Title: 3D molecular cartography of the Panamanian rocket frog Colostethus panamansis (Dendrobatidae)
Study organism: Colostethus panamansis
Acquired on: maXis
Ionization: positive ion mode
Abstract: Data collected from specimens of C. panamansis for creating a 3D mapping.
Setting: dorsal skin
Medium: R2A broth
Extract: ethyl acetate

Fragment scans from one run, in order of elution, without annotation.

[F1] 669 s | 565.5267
- 115.075:4%
- 122.933:4%
- 127.114:5%
- 135.117:5%
- 163.079:4%
- 174.097:4%
- 186.991:5%
- 187.114:4%
- 209.078:9%
- 214.111:5%
- 220.130:4%
- 227.204:4%
- 231.132:4%
- 251.126:4%
- 262.954:6%
- 281.298:20%
- 282.277:79%
- 283.282:24%
- 284.282:4%
- 285.147:4%
- 289.201:4%
- 293.204:5%
- 299.305:17%
- 309.321:15%
- 310.310:100%
- 311.319:21%
- 313.936:4%
- 323.159:4%
- 327.335:27%
- 328.337:6%
- 351.050:4%
- 352.175:4%
- 414.213:4%
- 419.188:4%
- 426.990:4%
- 427.275:4%

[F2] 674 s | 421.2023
- 122.099:12%
- 135.118:13%
- 146.979:41%
- 149.023:15%
- 151.110:16%
- 155.044:18%
- 159.118:19%
- 171.007:17%
- 171.142:12%
- 185.891:11%
- 186.041:11%
- 193.086:12%
- 203.001:14%
- 203.042:35%
- 203.180:12%
- 221.054:100%
- 223.088:13%
- 226.018:13%
- 230.090:14%
- 251.191:11%
- 256.067:13%
- 273.079:15%
- 274.082:19%
- 284.065:22%
- 289.170:11%
- 299.709:12%
- 304.251:14%
- 321.144:87%
- 322.145:14%
- 365.191:11%
- 376.158:14%
- 381.282:18%
- 402.333:19%
- 418.305:13%
- 418.804:18%
- 419.330:20%

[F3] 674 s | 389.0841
- 149.043:4%
- 151.015:3%
- 163.111:3%
- 167.054:13%
- 168.028:3%
- 168.058:4%
- 169.032:4%
- 192.184:4%
- 196.135:4%
- 203.155:3%
- 207.035:10%
- 209.022:4%
- 223.062:32%
- 224.066:6%
- 225.042:100%
- 226.042:30%
- 227.025:14%
- 228.027:4%
- 243.052:4%
- 247.018:5%
- 248.010:4%
- 266.997:7%
- 268.989:3%
- 273.082:3%
- 281.050:10%
- 283.029:7%
- 285.011:7%
- 295.144:4%
- 299.060:41%
- 300.056:5%
- 301.057:6%
- 317.076:6%
- 333.272:6%
- 334.288:5%
- 335.291:3%
- 346.152:3%

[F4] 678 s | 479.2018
- 98.921:5%
- 123.115:9%
- 140.078:7%
- 141.018:25%
- 148.125:8%
- 149.097:9%
- 192.093:4%
- 194.100:5%
- 222.101:5%
- 223.063:7%
- 224.142:5%
- 225.042:20%
- 226.044:7%
- 231.172:6%
- 241.104:4%
- 263.126:100%
- 264.131:15%
- 265.102:13%
- 276.141:5%
- 277.132:5%
- 281.055:10%
- 294.169:10%
- 299.059:22%
- 310.124:38%
- 311.128:4%
- 385.239:41%
- 386.234:6%
- 388.214:7%
- 399.311:4%
- 418.195:7%
- 432.229:17%
- 433.241:9%
- 434.201:31%
- 435.228:6%
- 443.313:5%
- 477.254:7%

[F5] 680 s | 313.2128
- 109.068:52%
- 123.116:63%
- 135.046:73%
- 136.115:76%
- 137.058:48%
- 138.131:48%
- 140.104:58%
- 140.986:47%
- 159.078:51%
- 160.106:50%
- 169.098:48%
- 177.122:50%
- 184.101:55%
- 203.170:52%
- 205.203:71%
- 206.026:56%
- 208.034:54%
- 218.868:100%
- 220.138:47%
- 221.194:72%
- 222.196:50%
- 233.223:46%
- 250.151:64%
- 255.084:61%
- 258.160:55%
- 266.148:46%
- 268.156:55%
- 270.150:49%
- 276.208:58%
- 279.232:46%
- 294.151:69%
- 296.196:50%

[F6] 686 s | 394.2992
- 109.065:11%
- 121.105:18%
- 123.092:11%
- 144.090:16%
- 149.024:44%
- 149.093:11%
- 161.168:11%
- 193.093:11%
- 213.074:13%
- 213.106:10%
- 220.040:11%
- 236.160:25%
- 237.162:11%
- 248.238:15%
- 250.175:41%
- 265.194:20%
- 276.057:12%
- 280.142:12%
- 291.163:11%
- 299.198:12%
- 316.237:12%
- 318.193:13%
- 333.232:15%
- 336.233:10%
- 347.257:19%
- 348.234:11%
- 376.305:16%
- 391.286:13%
- 392.313:100%

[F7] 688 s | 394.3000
- 97.068:5%
- 101.063:4%
- 109.101:4%
- 115.079:5%
- 136.076:4%
- 149.022:5%
- 153.084:5%
- 155.077:4%
- 163.051:6%
- 166.086:4%
- 170.994:4%
- 171.114:5%
- 174.055:4%
- 174.987:5%
- 175.075:6%
- 179.180:4%
- 184.035:5%
- 189.074:5%
- 210.146:5%
- 217.101:4%
- 220.115:6%
- 221.111:4%
- 236.158:8%
- 251.092:5%
- 270.123:5%
- 309.203:6%
- 322.145:5%
- 336.216:7%
- 347.184:5%
- 349.072:4%
- 349.138:5%
- 350.206:10%
- 362.301:5%
- 375.291:9%
- 392.256:5%
- 392.308:100%

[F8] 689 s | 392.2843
- 122.104:11%
- 144.083:11%
- 146.056:12%
- 152.055:16%
- 153.037:14%
- 204.073:15%
- 213.050:17%
- 220.138:15%
- 225.088:17%
- 227.198:13%
- 232.140:15%
- 233.152:12%
- 236.152:24%
- 237.222:11%
- 250.183:23%
- 278.211:10%
- 293.147:13%
- 306.029:13%
- 319.296:13%
- 347.101:11%
- 368.146:11%
- 375.293:15%
- 389.276:17%
- 390.299:100%

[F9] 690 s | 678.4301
- 121.064:30%
- 123.084:6%
- 133.085:54%
- 147.080:18%
- 148.086:6%
- 149.093:7%
- 161.097:6%
- 163.109:5%
- 165.089:19%
- 173.090:7%
- 177.111:32%
- 191.109:8%
- 191.144:5%
- 193.121:5%
- 209.119:13%
- 211.133:7%
- 221.140:7%
- 245.188:5%
- 247.206:94%
- 248.209:21%
- 249.211:6%
- 253.139:6%
- 273.220:12%
- 284.193:5%
- 291.230:100%
- 292.236:18%
- 293.232:7%
- 317.249:7%
- 318.259:5%
- 323.186:5%
- 335.258:11%
- 336.250:7%
- 392.314:5%
- 495.262:6%
- 661.451:25%
- 662.455:14%

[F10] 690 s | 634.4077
- 121.066:18%
- 133.086:46%
- 134.087:6%
- 135.081:4%
- 147.081:11%
- 149.100:4%
- 165.090:22%
- 166.092:7%
- 167.106:4%
- 177.111:25%
- 191.104:7%
- 193.121:7%
- 209.120:12%
- 211.122:5%
- 221.140:7%
- 247.204:100%
- 248.208:11%
- 270.991:3%
- 271.149:3%
- 273.222:8%
- 274.228:4%
- 291.231:85%
- 292.235:20%
- 293.126:3%
- 320.251:4%
- 321.242:3%
- 335.260:6%
- 336.258:8%
- 403.239:5%
- 491.277:7%
- 492.279:4%
- 617.431:26%
- 618.433:19%
- 631.396:4%
- 631.491:4%
- 631.531:5%

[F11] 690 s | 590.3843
- 119.050:5%
- 121.063:23%
- 133.085:25%
- 135.078:9%
- 137.067:5%
- 147.079:12%
- 149.098:5%
- 165.088:23%
- 177.114:16%
- 191.107:7%
- 193.119:5%
- 209.116:17%
- 210.127:5%
- 221.134:9%
- 239.146:5%
- 247.205:96%
- 248.209:27%
- 273.220:7%
- 291.231:100%
- 292.234:21%
- 305.239:7%
- 310.308:22%
- 311.319:5%
- 320.261:6%
- 335.257:14%
- 348.289:6%
- 359.209:6%
- 447.264:25%
- 529.374:6%
- 546.240:4%
- 571.513:7%
- 573.398:28%
- 574.408:9%
- 587.486:5%
- 587.548:78%
- 588.552:48%

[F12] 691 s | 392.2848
- 95.084:8%
- 110.102:8%
- 119.983:8%
- 121.063:7%
- 121.103:9%
- 125.097:8%
- 136.016:12%
- 149.023:8%
- 153.041:8%
- 154.044:11%
- 168.054:7%
- 168.100:8%
- 179.106:8%
- 185.008:7%
- 189.131:8%
- 189.217:10%
- 193.080:8%
- 195.061:7%
- 225.004:9%
- 225.032:7%
- 226.925:8%
- 227.200:18%
- 236.156:13%
- 238.150:9%
- 250.184:25%
- 257.146:8%
- 277.128:8%
- 277.213:7%
- 305.161:10%
- 320.203:8%
- 347.190:7%
- 350.202:9%
- 385.232:8%
- 389.270:7%
- 390.221:7%
- 390.297:100%

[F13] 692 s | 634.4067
- 101.058:7%
- 121.065:37%
- 133.087:63%
- 133.117:8%
- 147.087:7%
- 147.116:7%
- 149.099:10%
- 165.091:21%
- 175.114:7%
- 177.112:26%
- 193.122:10%
- 209.114:7%
- 221.137:16%
- 237.157:7%
- 244.105:7%
- 245.183:8%
- 247.206:68%
- 248.210:19%
- 249.210:8%
- 253.140:11%
- 273.218:16%
- 280.145:8%
- 283.173:9%
- 289.251:11%
- 291.233:100%
- 292.238:17%
- 299.160:7%
- 319.228:12%
- 353.224:9%
- 374.310:8%
- 390.304:7%
- 392.306:14%
- 491.271:12%
- 617.430:18%
- 618.442:11%
- 631.435:12%

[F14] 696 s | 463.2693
- 112.052:15%
- 142.126:23%
- 149.130:38%
- 171.060:62%
- 188.065:15%
- 193.018:24%
- 195.113:17%
- 199.096:17%
- 211.027:35%
- 212.031:28%
- 214.248:17%
- 218.082:17%
- 223.062:100%
- 225.045:37%
- 226.041:23%
- 227.040:34%
- 228.023:15%
- 229.000:19%
- 243.130:20%
- 245.038:17%
- 247.013:18%
- 270.314:22%
- 285.008:21%
- 287.171:15%
- 292.062:20%
- 293.110:20%
- 299.068:54%
- 325.154:16%
- 325.274:48%
- 326.209:18%
- 337.160:30%
- 343.223:19%
- 355.065:19%
- 394.326:49%
- 447.311:24%
- 461.298:17%

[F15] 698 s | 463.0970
- 121.102:5%
- 151.025:3%
- 167.056:4%
- 206.116:3%
- 207.033:6%
- 209.012:6%
- 211.028:5%
- 223.020:3%
- 223.064:33%
- 224.063:8%
- 225.042:100%
- 226.042:14%
- 227.025:13%
- 228.021:9%
- 242.284:4%
- 243.055:5%
- 245.032:3%
- 247.019:5%
- 266.987:3%
- 268.979:3%
- 271.103:3%
- 274.153:3%
- 280.153:3%
- 281.047:18%
- 282.056:6%
- 283.030:13%
- 285.015:16%
- 286.009:3%
- 287.010:3%
- 299.061:91%
- 300.062:29%
- 301.059:8%
- 303.025:3%
- 325.266:3%
- 355.070:10%
- 418.189:3%

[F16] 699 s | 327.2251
- 103.054:8%
- 116.066:9%
- 117.072:10%
- 121.101:9%
- 128.117:8%
- 137.130:7%
- 146.059:6%
- 173.098:7%
- 174.085:9%
- 180.108:7%
- 185.102:9%
- 187.111:26%
- 189.953:8%
- 193.092:9%
- 195.100:7%
- 197.206:9%
- 199.106:7%
- 200.100:6%
- 203.093:8%
- 207.117:9%
- 213.129:13%
- 215.079:8%
- 221.187:14%
- 233.191:10%
- 276.232:6%
- 282.127:8%
- 283.216:17%
- 283.266:9%
- 292.206:8%
- 293.202:8%
- 302.082:8%
- 309.327:8%
- 311.201:7%
- 325.211:100%
- 325.328:8%

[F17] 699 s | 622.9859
- 287.945:4%
- 289.942:6%
- 290.005:4%
- 291.937:5%
- 292.920:6%
- 321.245:4%
- 331.953:5%
- 351.955:5%
- 373.958:4%
- 393.969:22%
- 411.981:6%
- 413.977:9%
- 415.972:12%
- 455.987:16%
- 475.993:23%
- 477.988:37%
- 540.005:100%
- 541.009:13%
- 558.015:25%
- 620.446:4%

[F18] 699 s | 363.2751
- 96.993:7%
- 115.095:6%
- 124.074:8%
- 124.122:7%
- 133.084:5%
- 134.104:7%
- 135.115:12%
- 149.022:6%
- 150.120:6%
- 152.143:13%
- 153.124:6%
- 166.149:6%
- 170.147:7%
- 178.164:6%
- 179.106:7%
- 179.154:9%
- 180.109:8%
- 192.138:18%
- 193.125:5%
- 197.127:7%
- 198.150:13%
- 220.169:74%
- 221.152:18%
- 234.185:100%
- 234.226:6%
- 235.182:14%
- 240.098:7%
- 248.201:6%
- 251.205:12%
- 265.147:7%
- 277.144:5%
- 307.216:6%
- 318.274:9%
- 344.327:6%
- 346.276:13%
- 361.271:12%

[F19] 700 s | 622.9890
- 204.974:6%
- 269.935:6%
- 287.947:5%
- 289.941:8%
- 291.937:4%
- 311.947:6%
- 331.952:9%
- 351.960:6%
- 353.957:4%
- 393.972:21%
- 395.965:6%
- 413.978:12%
- 415.971:11%
- 455.986:16%
- 457.979:5%
- 475.998:22%
- 477.989:49%
- 478.989:7%
- 540.006:100%
- 541.008:11%
- 558.018:36%
- 559.014:7%

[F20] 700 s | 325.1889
- 109.100:42%
- 119.085:37%
- 123.042:79%
- 160.087:47%
- 165.103:45%
- 171.118:45%
- 186.144:54%
- 189.994:43%
- 191.176:45%
- 192.116:47%
- 193.094:45%
- 201.110:41%
- 205.121:40%
- 211.106:100%
- 222.114:47%
- 225.115:51%
- 227.173:60%
- 235.135:44%
- 268.987:41%
- 277.215:45%
- 279.164:82%
- 287.245:51%
- 308.290:39%

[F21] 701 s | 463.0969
- 111.041:17%
- 137.091:11%
- 164.076:10%
- 167.054:20%
- 173.081:12%
- 197.059:11%
- 199.060:11%
- 200.997:11%
- 204.102:18%
- 209.008:12%
- 211.030:23%
- 212.034:18%
- 214.253:16%
- 223.063:27%
- 223.090:12%
- 225.042:100%
- 226.050:23%
- 227.021:57%
- 227.068:13%
- 229.008:12%
- 237.105:13%
- 247.011:30%
- 257.023:14%
- 273.110:11%
- 281.051:12%
- 285.003:19%
- 291.084:12%
- 299.063:48%
- 300.057:34%
- 301.060:17%
- 322.978:17%
- 327.235:11%
- 365.150:13%
- 418.191:15%
- 420.185:16%
- 461.331:22%

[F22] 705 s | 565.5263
- 122.109:4%
- 151.037:2%
- 163.109:3%
- 178.125:3%
- 228.139:3%
- 251.120:4%
- 259.094:2%
- 279.124:3%
- 280.006:2%
- 280.270:2%
- 281.294:17%
- 282.279:100%
- 283.104:2%
- 283.281:27%
- 284.294:4%
- 285.088:2%
- 299.306:20%
- 300.305:10%
- 309.134:3%
- 309.322:20%
- 310.149:4%
- 310.261:3%
- 310.310:94%
- 311.313:28%
- 312.327:3%
- 315.162:2%
- 327.341:11%
- 328.339:11%
- 375.333:2%
- 390.299:3%
- 395.217:3%
- 475.274:2%
- 491.329:3%
- 562.400:7%
- 563.290:3%
- 563.408:5%

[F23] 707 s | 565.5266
- 121.106:2%
- 127.105:2%
- 132.987:2%
- 193.043:2%
- 216.091:3%
- 235.120:2%
- 240.270:2%
- 251.127:2%
- 265.249:2%
- 267.123:2%
- 281.294:20%
- 282.279:100%
- 283.232:2%
- 283.282:15%
- 284.297:4%
- 299.307:12%
- 300.308:4%
- 309.327:16%
- 310.247:3%
- 310.310:90%
- 311.312:18%
- 312.318:6%
- 323.144:4%
- 327.335:19%
- 328.347:5%
- 332.153:2%
- 341.202:2%
- 353.155:2%
- 390.297:6%
- 421.473:2%
- 477.204:3%
- 520.265:2%
- 527.380:2%
- 562.311:3%
- 562.390:5%
- 563.384:4%

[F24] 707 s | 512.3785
- 133.090:9%
- 141.089:5%
- 142.154:5%
- 144.084:5%
- 158.096:6%
- 174.096:5%
- 181.084:7%
- 195.140:6%
- 207.102:5%
- 208.108:5%
- 253.267:16%
- 254.183:8%
- 254.246:100%
- 254.296:5%
- 255.248:39%
- 271.273:11%
- 272.201:40%
- 272.277:9%
- 273.293:5%
- 281.290:20%
- 282.277:87%
- 283.181:5%
- 283.280:35%
- 289.062:5%
- 327.194:9%
- 333.143:5%
- 337.298:6%
- 339.240:20%
- 340.237:8%
- 364.143:5%
- 382.205:5%
- 394.284:5%
- 395.318:6%
- 476.479:6%
- 477.381:14%
- 495.395:18%

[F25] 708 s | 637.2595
- 118.073:4%
- 147.116:6%
- 161.134:5%
- 175.019:5%
- 226.173:3%
- 240.052:4%
- 282.162:4%
- 285.107:4%
- 295.103:5%
- 303.957:4%
- 329.165:4%
- 331.227:4%
- 337.022:34%
- 337.225:5%
- 338.026:7%
- 351.158:5%
- 355.220:4%
- 392.316:11%
- 393.085:50%
- 394.081:9%
- 411.095:7%
- 449.151:6%
- 469.119:6%
- 519.355:4%
- 525.180:51%
- 526.184:13%
- 581.244:100%
- 582.247:17%
- 582.340:3%
- 583.245:8%
- 634.341:4%
- 634.415:5%
- 635.111:4%
- 635.146:3%
- 635.429:6%
- 635.500:18%

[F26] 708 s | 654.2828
- 98.057:2%
- 115.125:2%
- 147.119:4%
- 148.110:3%
- 191.153:3%
- 240.045:3%
- 249.089:2%
- 259.174:2%
- 267.116:6%
- 283.124:2%
- 307.147:2%
- 323.119:4%
- 323.187:3%
- 330.702:3%
- 335.204:3%
- 337.024:10%
- 379.106:3%
- 379.319:4%
- 393.085:20%
- 394.091:6%
- 422.218:2%
- 429.262:3%
- 469.109:5%
- 471.236:4%
- 525.178:26%
- 526.184:6%
- 581.242:100%
- 582.247:32%
- 583.235:6%
- 637.303:56%
- 638.311:20%
- 639.309:8%
- 639.428:2%
- 651.342:3%
- 651.461:3%
- 652.338:3%

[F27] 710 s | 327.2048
- 109.105:32%
- 123.046:33%
- 141.139:59%
- 149.113:27%
- 167.058:30%
- 180.103:31%
- 185.070:68%
- 186.068:57%
- 191.180:47%
- 193.198:34%
- 203.179:32%
- 205.195:32%
- 207.093:30%
- 213.065:100%
- 214.107:37%
- 215.142:28%
- 224.101:32%
- 225.182:30%
- 237.112:32%
- 240.154:32%
- 251.140:43%
- 265.257:26%
- 266.139:44%
- 267.087:31%
- 269.119:28%
- 279.186:28%
- 280.140:80%
- 281.150:27%
- 281.293:45%
- 282.166:41%
- 284.129:29%
- 295.175:27%
- 297.186:75%
- 311.154:28%
- 325.209:40%

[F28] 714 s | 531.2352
- 111.082:12%
- 111.100:12%
- 119.087:100%
- 120.090:14%
- 123.042:16%
- 133.061:22%
- 135.075:14%
- 145.105:12%
- 149.124:13%
- 160.077:77%
- 160.113:12%
- 161.133:21%
- 178.084:18%
- 181.083:12%
- 185.099:15%
- 195.095:12%
- 205.110:11%
- 219.204:12%
- 251.116:12%
- 263.128:12%
- 267.115:12%
- 270.184:16%
- 288.194:27%
- 289.197:18%
- 291.162:11%
- 293.127:12%
- 313.162:12%
- 319.143:18%
- 323.121:31%
- 329.228:15%
- 338.214:14%
- 357.216:27%
- 370.229:28%
- 413.260:15%
- 417.292:12%
- 529.358:26%

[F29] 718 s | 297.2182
- 95.083:40%
- 107.083:29%
- 114.027:45%
- 119.060:37%
- 119.085:30%
- 121.101:28%
- 125.074:39%
- 138.103:28%
- 158.023:37%
- 159.111:30%
- 163.142:33%
- 168.144:42%
- 169.087:41%
- 175.095:27%
- 179.071:52%
- 184.085:40%
- 186.099:28%
- 192.134:38%
- 221.030:49%
- 234.189:37%
- 235.135:34%
- 237.108:47%
- 239.092:28%
- 249.058:29%
- 250.138:27%
- 250.163:100%
- 252.154:31%
- 253.088:30%
- 255.109:27%
- 266.992:26%
- 268.114:28%
- 284.031:27%
- 295.217:28%

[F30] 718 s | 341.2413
- 112.119:58%
- 121.059:72%
- 121.100:60%
- 126.101:52%
- 164.110:52%
- 168.041:54%
- 168.102:67%
- 190.073:62%
- 191.099:59%
- 213.121:60%
- 219.107:52%
- 228.120:67%
- 237.121:64%
- 249.146:64%
- 294.171:62%
- 295.166:69%
- 297.222:100%
- 322.263:52%
- 325.216:91%
- 329.207:62%

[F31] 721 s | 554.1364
- 167.055:3%
- 207.032:6%
- 223.063:84%
- 224.064:17%
- 225.042:64%
- 226.044:12%
- 227.024:8%
- 227.041:8%
- 255.231:13%
- 266.996:10%
- 268.978:6%
- 281.050:12%
- 282.049:5%
- 285.009:46%
- 286.011:10%
- 287.003:5%
- 297.079:5%
- 299.060:84%
- 300.062:19%
- 301.059:11%
- 303.019:16%
- 304.018:5%
- 305.016:2%
- 341.017:2%
- 355.069:100%
- 356.070:36%
- 357.065:17%
- 358.064:3%
- 359.029:12%
- 371.100:12%
- 372.102:5%
- 373.083:9%
- 374.082:3%
- 429.088:2%

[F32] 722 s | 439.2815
- 107.009:5%
- 109.092:5%
- 133.073:7%
- 147.044:6%
- 150.089:6%
- 164.106:11%
- 177.076:5%
- 178.123:13%
- 179.067:6%
- 190.135:5%
- 192.134:11%
- 205.162:6%
- 223.149:5%
- 236.161:11%
- 237.164:5%
- 239.150:19%
- 250.177:43%
- 251.175:6%
- 268.992:6%
- 280.187:34%
- 281.194:7%
- 293.089:6%
- 312.187:10%
- 326.027:5%
- 376.272:6%
- 376.315:100%
- 377.319:29%
- 379.101:5%
- 384.256:5%
- 384.338:5%
- 395.251:6%
- 396.266:6%
- 403.324:7%
- 436.299:10%
- 437.313:6%
- 437.343:6%

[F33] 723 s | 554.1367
- 167.055:7%
- 207.032:3%
- 223.064:84%
- 224.065:18%
- 225.043:79%
- 226.044:13%
- 227.033:10%
- 228.022:4%
- 237.104:3%
- 243.048:3%
- 255.233:6%
- 267.001:7%
- 268.979:8%
- 269.982:3%
- 281.052:17%
- 282.055:6%
- 283.036:5%
- 285.007:53%
- 286.010:9%
- 287.004:4%
- 297.084:3%
- 299.061:100%
- 300.060:23%
- 301.060:8%
- 303.020:15%
- 304.024:8%
- 305.013:6%
- 355.069:98%
- 356.071:31%
- 357.067:13%
- 358.064:3%
- 359.025:9%
- 371.100:13%
- 372.101:5%
- 373.082:7%
- 374.085:4%

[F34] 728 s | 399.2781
- 99.029:32%
- 105.072:22%
- 109.049:20%
- 123.043:20%
- 123.073:19%
- 123.116:19%
- 125.057:20%
- 137.039:18%
- 151.113:19%
- 159.113:22%
- 163.148:22%
- 165.049:20%
- 167.028:24%
- 170.146:21%
- 171.094:24%
- 190.110:21%
- 193.089:24%
- 209.083:18%
- 210.087:22%
- 222.112:19%
- 259.236:22%
- 267.103:20%
- 283.171:22%
- 291.168:100%
- 299.271:24%
- 300.142:27%
- 301.290:22%
- 336.188:21%
- 336.242:46%
- 337.229:21%
- 343.199:18%
- 355.199:25%
- 362.290:18%
- 397.262:29%
- 397.304:39%
- 397.328:30%

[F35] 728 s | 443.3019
- 103.127:49%
- 109.098:100%
- 134.030:57%
- 141.015:51%
- 147.083:50%
- 149.090:49%
- 150.899:43%
- 151.074:66%
- 160.033:44%
- 165.127:45%
- 168.110:40%
- 179.124:46%
- 188.128:37%
- 192.060:42%
- 195.144:42%
- 199.126:43%
- 209.111:60%
- 216.141:46%
- 233.144:38%
- 237.127:41%
- 277.106:57%
- 285.132:43%
- 299.235:41%
- 311.140:51%
- 312.174:83%
- 313.188:53%
- 335.154:78%
- 337.213:39%
- 351.064:38%
- 376.316:68%
- 379.245:54%
- 384.199:39%
- 397.262:56%
- 441.212:83%
- 441.308:93%
- 441.361:59%

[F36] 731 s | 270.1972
- 97.065:5%
- 97.079:6%
- 98.061:14%
- 112.085:6%
- 125.082:5%
- 126.093:9%
- 140.106:38%
- 141.075:3%
- 141.115:7%
- 145.076:4%
- 145.104:4%
- 147.097:6%
- 150.092:7%
- 155.068:4%
- 167.124:12%
- 168.102:51%
- 169.082:5%
- 169.105:4%
- 171.119:5%
- 179.099:3%
- 179.121:7%
- 180.133:3%
- 207.148:16%
- 208.151:11%
- 211.138:5%
- 224.128:17%
- 225.158:100%
- 226.111:3%
- 226.145:26%
- 227.118:6%
- 228.081:5%
- 229.138:3%
- 230.139:8%
- 233.132:4%
- 248.018:4%

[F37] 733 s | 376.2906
- 98.108:3%
- 125.099:2%
- 126.097:2%
- 147.084:2%
- 163.045:2%
- 163.147:3%
- 169.122:2%
- 170.086:2%
- 204.079:3%
- 223.169:2%
- 264.167:2%
- 265.179:2%
- 289.147:2%
- 293.207:3%
- 317.201:2%
- 317.246:3%
- 319.157:2%
- 333.050:2%
- 359.955:2%
- 361.124:2%
- 374.222:2%
- 374.304:100%

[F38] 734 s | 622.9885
- 292.926:5%
- 309.949:9%
- 322.266:5%
- 331.958:14%
- 333.280:6%
- 351.961:10%
- 353.954:6%
- 376.316:6%
- 393.971:12%
- 394.968:5%
- 413.974:22%
- 415.972:13%
- 455.984:19%
- 475.992:26%
- 477.994:34%
- 540.005:100%
- 541.014:12%
- 558.016:33%
- 559.010:6%
- 620.355:5%

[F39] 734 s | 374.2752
- 123.080:65%
- 124.085:55%
- 133.070:80%
- 137.133:85%
- 145.100:44%
- 152.152:72%
- 153.128:49%
- 169.124:89%
- 173.083:70%
- 175.099:60%
- 178.121:45%
- 179.067:78%
- 194.956:59%
- 197.080:46%
- 202.130:59%
- 205.127:66%
- 225.102:53%
- 235.129:47%
- 245.026:64%
- 247.009:65%
- 248.011:45%
- 249.999:51%
- 265.163:45%
- 275.157:71%
- 314.147:55%
- 326.271:49%
- 345.156:76%
- 357.298:47%
- 358.234:51%
- 372.280:100%

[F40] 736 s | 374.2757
- 95.088:100%
- 97.029:32%
- 97.072:52%
- 106.077:30%
- 133.099:35%
- 136.115:41%
- 155.077:33%
- 160.107:32%
- 166.169:44%
- 173.117:70%
- 179.098:35%
- 181.116:39%
- 182.092:37%
- 190.997:38%
- 195.167:32%
- 199.081:28%
- 200.134:33%
- 209.011:37%
- 227.019:77%
- 227.169:33%
- 249.026:30%
- 258.229:28%
- 272.111:30%
- 277.142:34%
- 313.192:33%
- 317.114:33%
- 317.200:43%
- 326.288:34%
- 355.198:30%
- 357.293:32%
- 372.209:51%
- 372.304:41%
